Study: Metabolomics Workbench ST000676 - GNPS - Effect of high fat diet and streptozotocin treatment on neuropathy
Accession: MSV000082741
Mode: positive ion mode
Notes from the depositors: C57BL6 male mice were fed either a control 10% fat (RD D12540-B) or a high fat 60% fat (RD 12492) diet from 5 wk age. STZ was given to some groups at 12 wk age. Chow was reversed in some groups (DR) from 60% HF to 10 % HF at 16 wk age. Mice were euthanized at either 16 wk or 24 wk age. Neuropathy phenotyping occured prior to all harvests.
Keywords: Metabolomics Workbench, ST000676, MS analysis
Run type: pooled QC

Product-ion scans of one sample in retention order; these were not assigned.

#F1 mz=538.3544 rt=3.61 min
538.3553 (100), 387.2544 (65), 521.3356 (52), 177.0891 (39), 327.2412 (19), 119.0821 (16), 253.1817 (16), 480.2596 (15), 133.0684 (7), 193.1588 (7), 521.4738 (7), 446.3719 (6), 371.2581 (6), 235.1719 (6), 297.2300 (5), 385.2563 (4), 521.1323 (3), 503.3427 (3), 503.3617 (3), 341.2642 (3)

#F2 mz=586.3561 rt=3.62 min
569.3260 (100), 586.3504 (52), 569.3850 (38), 119.0863 (30), 439.3560 (5), 551.3961 (4)

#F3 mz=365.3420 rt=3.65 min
320.2883 (100), 109.0992 (74), 149.0212 (45), 67.0556 (38), 203.0547 (27), 185.0435 (25), 151.0924 (23), 57.0733 (5)

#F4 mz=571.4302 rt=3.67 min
571.4267 (100), 413.2690 (32), 562.9183 (19), 562.8986 (9), 536.5156 (9), 518.4857 (9), 301.1595 (6), 554.5197 (6), 124.0879 (6), 293.2164 (4), 133.0814 (3), 451.3585 (3), 221.1335 (2)

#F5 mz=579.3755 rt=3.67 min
301.1405 (100), 579.3826 (6), 561.4772 (6)

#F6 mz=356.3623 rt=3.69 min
356.3658 (100), 339.3228 (60), 298.3167 (28), 59.0645 (23), 339.2591 (15), 321.1986 (15), 59.0582 (9), 88.1086 (4), 59.0750 (3)

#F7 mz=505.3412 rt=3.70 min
505.3460 (100), 59.0642 (17), 496.8910 (9), 444.9828 (8), 133.0602 (2), 447.3784 (2), 221.1396 (1), 89.0584 (1)

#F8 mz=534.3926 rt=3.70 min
534.3860 (100), 480.4354 (24), 517.2642 (19), 256.3094 (13), 88.1119 (12), 88.1157 (10), 499.4058 (6)

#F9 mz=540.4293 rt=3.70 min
540.4312 (100), 505.4341 (22), 523.3354 (18), 253.1073 (17), 523.4172 (13), 523.3810 (10), 235.0916 (10), 389.2723 (7), 523.3500 (6), 191.0988 (5), 119.0875 (4), 207.1052 (4), 165.0948 (3), 271.1230 (3), 251.1933 (3), 133.0607 (2), 159.1171 (2), 239.2007 (1)

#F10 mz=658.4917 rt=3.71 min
658.4965 (100), 177.0915 (20), 459.2550 (3), 641.4807 (3), 598.4222 (3), 459.2809 (2), 623.4489 (1), 598.4601 (1)

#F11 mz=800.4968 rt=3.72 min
800.5076 (100), 393.2867 (15), 782.5421 (13), 392.2913 (12), 391.2792 (8), 149.0234 (5), 150.0209 (4), 184.0836 (4), 393.3133 (3), 637.2568 (3), 392.2676 (3), 59.0627 (3), 167.0427 (2), 783.4246 (2), 414.2633 (1), 167.0282 (1), 391.2953 (1), 782.5793 (1), 698.2815 (1)

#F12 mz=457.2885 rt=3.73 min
457.2855 (100), 401.2236 (83), 345.1720 (26), 397.3030 (19), 337.2395 (17), 323.2258 (15), 289.0969 (9), 439.3654 (8), 337.2561 (7), 289.1042 (6), 285.1637 (6), 345.1492 (4)

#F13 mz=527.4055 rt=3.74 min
527.4081 (100), 518.9009 (43), 518.8729 (14), 89.0614 (8), 133.0830 (7), 297.3110 (7), 509.4653 (6), 85.1054 (5), 221.1363 (4), 177.1112 (3), 59.0621 (3)

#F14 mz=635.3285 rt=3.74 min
635.3259 (100), 523.1996 (11), 579.2567 (11), 579.2805 (7), 219.1766 (4), 467.1272 (4), 297.1334 (3), 467.1469 (2), 417.1638 (2), 361.0986 (2), 271.2036 (1), 335.1682 (1), 241.1964 (1), 163.1066 (1), 163.1162 (1), 279.1118 (1), 617.5221 (1), 59.0611 (1)

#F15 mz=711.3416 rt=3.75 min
711.3422 (100), 651.3619 (4), 651.3267 (3), 59.0642 (2), 414.2686 (2), 609.1172 (1), 59.0583 (1)

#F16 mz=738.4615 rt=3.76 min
738.4695 (100), 651.3537 (10), 88.1171 (4), 348.2925 (4), 564.4318 (4), 348.3307 (1)

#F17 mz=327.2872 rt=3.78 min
327.2883 (100), 98.9860 (95), 251.0045 (74), 174.9933 (54), 251.0437 (50), 309.2751 (44), 215.0274 (42), 152.0629 (37), 153.0757 (22), 310.3105 (21), 168.0603 (21), 69.0731 (21), 242.1898 (18), 174.9803 (15), 228.1006 (15), 233.0479 (13), 77.0406 (13), 80.9747 (12), 293.2938 (11), 229.1006 (10), 310.2278 (9), 295.2392 (9), 88.1147 (8), 226.0729 (8), 123.0415 (7), 95.0495 (7), 309.3254 (6), 153.0658 (6), 113.0985 (5), 59.0621 (5), 233.0364 (4), 175.0143 (4)

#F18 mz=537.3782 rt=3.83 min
537.3768 (100), 403.3073 (64), 385.2922 (53), 519.3770 (15), 239.2443 (11), 147.0650 (10), 502.4431 (8), 384.0696 (6), 129.0524 (6), 135.0868 (3), 504.1150 (3)

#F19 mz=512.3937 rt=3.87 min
512.3959 (100), 421.3670 (53), 495.3726 (46), 467.3678 (44), 477.3536 (24), 379.3569 (20), 449.3553 (16), 327.2008 (9), 389.3366 (8), 431.3543 (7), 459.3500 (7), 333.3190 (7), 335.3292 (6), 407.3498 (6), 477.3878 (6), 433.3586 (6), 459.4150 (5), 417.3507 (5), 155.0695 (4), 417.3150 (4), 381.3401 (4), 153.0518 (4), 363.3177 (4), 361.3071 (3), 449.3822 (3), 495.4019 (3), 495.3379 (3), 127.0821 (3), 317.3237 (3), 459.4709 (3), 452.0643 (3), 153.0892 (2), 391.3372 (2), 477.3991 (2), 361.3378 (2), 403.3629 (2)

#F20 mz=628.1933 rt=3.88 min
371.1029 (100), 628.1952 (88), 355.0712 (77), 445.1206 (34), 223.0623 (17), 266.9992 (16), 281.0525 (16), 341.0155 (16), 593.1603 (11), 429.0833 (9), 429.1017 (7), 611.1660 (6), 207.0308 (6), 297.0862 (6), 241.0711 (5)

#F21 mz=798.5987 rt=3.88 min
391.2849 (100), 780.5552 (66), 149.0239 (16), 184.0719 (14), 279.1592 (7), 167.0320 (5), 408.3108 (5)

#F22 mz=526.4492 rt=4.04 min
88.1141 (100), 473.4195 (21), 413.2625 (10)

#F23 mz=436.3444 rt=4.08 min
436.3452 (100), 391.2838 (48), 149.0232 (32), 167.0318 (6), 279.1566 (4), 279.1741 (3), 383.3448 (3), 376.2880 (3), 113.1343 (3)

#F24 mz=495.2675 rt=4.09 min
413.2658 (100), 495.2700 (20), 477.2380 (7)

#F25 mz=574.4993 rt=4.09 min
279.1580 (100), 557.4681 (65), 149.0226 (48), 205.0840 (45), 437.4436 (44), 465.4292 (35), 419.4218 (25), 539.4422 (19), 557.4395 (19), 521.4442 (17), 557.5038 (17), 279.2278 (9), 191.1806 (8), 539.4854 (7), 539.5057 (7), 296.2021 (7), 125.0913 (7), 161.1262 (6), 529.3017 (6), 163.1499 (4)

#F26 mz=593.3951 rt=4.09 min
593.4013 (100), 552.2534 (15), 396.3688 (10), 223.0529 (7), 481.1620 (7), 540.4377 (4), 59.0620 (4)

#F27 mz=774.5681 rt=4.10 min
756.5538 (100), 774.5728 (71), 184.0723 (15)

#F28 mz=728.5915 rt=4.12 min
728.5870 (100), 711.5610 (14), 391.2785 (4), 341.3373 (3), 391.3124 (1), 459.2811 (1), 385.3692 (1), 89.0587 (1), 133.0858 (1), 414.2752 (1)

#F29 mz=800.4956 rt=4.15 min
782.5680 (100), 800.5049 (97), 392.2907 (28), 184.0745 (20), 393.2953 (13), 391.2785 (8), 391.2942 (7), 149.0222 (5)

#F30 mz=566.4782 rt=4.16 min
369.3529 (100), 566.4781 (50), 88.1140 (11), 479.3786 (4)

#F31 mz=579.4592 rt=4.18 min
579.4622 (100), 301.1426 (76), 562.4959 (14), 561.4902 (8), 544.4857 (4), 543.4678 (3)

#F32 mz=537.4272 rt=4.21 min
537.4230 (100), 59.0635 (10), 499.3505 (4), 281.0440 (4), 317.1990 (3), 478.3415 (3), 477.3335 (3), 433.2893 (3), 151.0773 (2), 504.1007 (1), 301.1443 (1)

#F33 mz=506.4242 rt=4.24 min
506.4290 (100), 88.1145 (62), 489.2125 (39), 504.7699 (26), 433.1671 (24), 489.2224 (22), 102.1270 (15), 59.0616 (9), 489.3104 (8), 116.1424 (8), 433.1457 (8)

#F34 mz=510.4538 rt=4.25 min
510.4533 (100), 475.4207 (4), 184.0734 (3), 409.2170 (3), 457.4246 (3), 493.3582 (2), 493.4074 (2), 163.1447 (2), 457.4401 (1), 475.4367 (1), 475.4568 (1)

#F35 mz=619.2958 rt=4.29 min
619.2953 (100), 589.2915 (11), 589.2610 (4), 563.2319 (4), 117.0099 (2), 533.2261 (2), 361.1591 (2), 557.0023 (1), 417.2303 (1), 339.2330 (1)

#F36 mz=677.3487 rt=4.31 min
677.3489 (100), 617.1793 (35), 617.4377 (7), 617.3962 (4), 59.0612 (4), 59.0675 (3), 579.5527 (3), 579.5303 (3), 617.3191 (2), 616.1888 (1)

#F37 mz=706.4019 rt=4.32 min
706.4044 (100), 88.1119 (11), 413.2722 (8), 301.1348 (4), 414.3062 (3), 646.3064 (3), 619.2950 (3), 427.2712 (3), 415.3009 (3), 184.0740 (3), 648.5303 (3), 648.5061 (1), 301.1517 (1)

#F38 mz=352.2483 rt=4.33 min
74.0992 (100), 352.2516 (91), 270.2800 (33), 84.0823 (5)

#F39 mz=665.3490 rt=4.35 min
665.3585 (100), 237.1657 (14), 119.0867 (11), 531.2750 (9), 88.1115 (7), 133.0672 (7), 411.1871 (7), 441.1991 (6), 429.1828 (5), 369.2262 (4), 279.1201 (3), 411.1679 (3), 199.1186 (3), 605.3737 (2), 88.1206 (2), 235.1402 (2), 184.0691 (2), 147.0854 (2), 605.4935 (1)

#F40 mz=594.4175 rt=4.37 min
577.3933 (100), 594.4167 (74), 119.0859 (28), 559.4663 (18), 541.4705 (16), 541.4514 (5), 279.2216 (5)
